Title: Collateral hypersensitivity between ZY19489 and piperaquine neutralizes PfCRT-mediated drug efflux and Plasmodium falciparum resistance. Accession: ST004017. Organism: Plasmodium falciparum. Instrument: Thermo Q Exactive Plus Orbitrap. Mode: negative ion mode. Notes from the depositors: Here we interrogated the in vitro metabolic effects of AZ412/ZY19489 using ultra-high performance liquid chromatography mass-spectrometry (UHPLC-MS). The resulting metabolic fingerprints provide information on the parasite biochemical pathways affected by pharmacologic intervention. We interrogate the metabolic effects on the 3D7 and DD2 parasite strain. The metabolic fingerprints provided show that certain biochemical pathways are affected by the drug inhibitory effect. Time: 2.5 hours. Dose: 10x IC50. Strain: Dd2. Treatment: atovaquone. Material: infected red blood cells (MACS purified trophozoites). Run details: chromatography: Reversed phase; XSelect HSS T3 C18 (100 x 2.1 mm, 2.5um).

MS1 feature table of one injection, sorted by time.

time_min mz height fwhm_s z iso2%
0.16 135.045 6.0e5 13 - -
0.16 121.029 5.7e5 6 - -
0.28 89.024 4.5e5 13 - -
0.38 135.045 5.4e5 166 - -
0.40 89.024 4.4e5 7 - -
0.72 300.127 7.7e4 31 - -
0.82 187.010 2.3e5 4 1 15
0.82 202.026 1.3e5 5 1 -
0.86 283.029 1.8e5 8 1 16
0.86 248.187 1.7e5 355 - -
0.88 365.032 9.2e4 9 - -
0.92 127.001 5.6e5 25 - -
0.92 291.008 4.2e5 23 - -
0.92 209.004 3.2e5 24 - -
0.93 140.999 7.6e4 8 - -
0.95 141.029 1.4e5 2 - -
1.02 141.006 1.2e5 4 - -
1.02 306.981 9.0e4 22 - -
1.11 141.005 2.3e5 7 - -
1.12 127.997 1.3e5 11 - -
1.12 140.999 1.1e5 11 - -
1.13 145.098 8.1e4 15 - -
1.13 415.058 8.0e4 15 - -
1.14 537.017 1.5e5 20 - -
1.14 227.101 6.6e4 12 - -
1.15 715.039 6.7e5 8 1 7
1.15 731.013 5.9e5 7 1 10
1.15 797.043 3.4e5 7 1 7
1.15 373.011 3.2e5 21 1 -
1.15 582.981 2.9e5 8 1 16
1.15 500.977 2.6e5 8 1 11
1.15 664.984 2.5e5 7 1 16
1.15 746.987 2.4e5 6 1 16
1.15 418.974 2.2e5 10 1 17
1.15 336.971 1.4e5 11 - -
1.15 251.051 1.4e5 21 - -
1.15 333.055 1.3e5 20 - -
1.15 619.020 1.1e5 18 1 -
1.15 388.985 1.1e5 20 - -
1.15 701.024 9.3e4 13 - -
1.15 470.988 9.2e4 20 - -
1.15 634.994 8.9e4 15 - -
1.15 716.998 7.0e4 15 - -
1.16 169.048 5.1e5 23 1 -
1.16 238.994 5.1e5 16 1 8
1.16 455.014 1.8e5 20 1 -
1.16 552.991 1.0e5 18 - -
1.17 236.065 2.0e5 5 - -
1.17 250.166 1.5e5 4 - -
1.17 348.066 1.3e5 4 - -
1.17 266.062 1.2e5 4 - -
1.17 337.111 1.0e5 5 - -
1.17 430.068 8.2e4 4 - -
1.18 173.104 3.4e5 5 1 -
1.18 154.062 3.2e5 5 1 -
1.18 184.059 2.9e5 4 - -
1.18 102.056 2.5e5 7 - -
1.18 255.108 1.9e5 5 - -
1.18 263.097 1.2e5 4 - -
1.22 217.003 1.7e5 6 - -
1.22 299.006 6.7e4 5 - -
1.25 156.028 2.1e5 4 - -
1.26 213.049 3.6e5 4 - -
1.26 186.038 2.7e5 4 - -
1.26 295.052 1.0e5 4 - -
1.27 227.065 5.5e5 4 1 -
1.27 309.068 1.2e5 4 - -
1.27 113.036 9.5e4 4 - -
1.27 272.087 8.6e4 3 - -
1.27 170.043 7.7e4 4 - -
1.28 104.035 3.3e5 4 - -
1.28 299.097 1.2e5 3 - -
1.28 313.113 1.1e5 3 - -
1.28 88.040 9.2e4 6 - -
1.28 305.079 8.1e4 4 - -
1.29 405.143 3.8e5 4 1 -
1.29 118.051 3.0e5 5 - -
1.29 284.099 2.6e5 4 - -
1.29 298.114 1.8e5 5 - -
1.29 311.110 1.6e5 4 - -
1.29 391.127 1.4e5 4 - -
1.29 401.098 1.2e5 4 - -
1.29 335.069 1.1e5 10 - -
1.29 364.116 1.0e5 4 - -
1.30 325.125 5.9e5 4 1 -
1.30 327.141 1.1e5 4 - -
1.30 369.145 9.0e4 4 - -
1.31 383.161 5.8e5 4 1 -
1.31 130.051 2.4e5 6 - -
1.32 513.146 1.2e5 8 1 -
1.32 321.080 1.1e5 5 - -
1.32 369.121 7.2e4 5 - -
1.33 89.024 5.5e5 10 - -
1.33 419.151 3.1e5 7 - -
1.33 143.035 2.9e5 8 1 -
1.33 241.093 1.9e5 7 - -
1.33 225.062 1.6e5 10 - -
1.33 359.120 1.0e5 5 - -
1.34 119.035 3.3e5 7 - -
1.34 149.045 8.4e4 9 - -
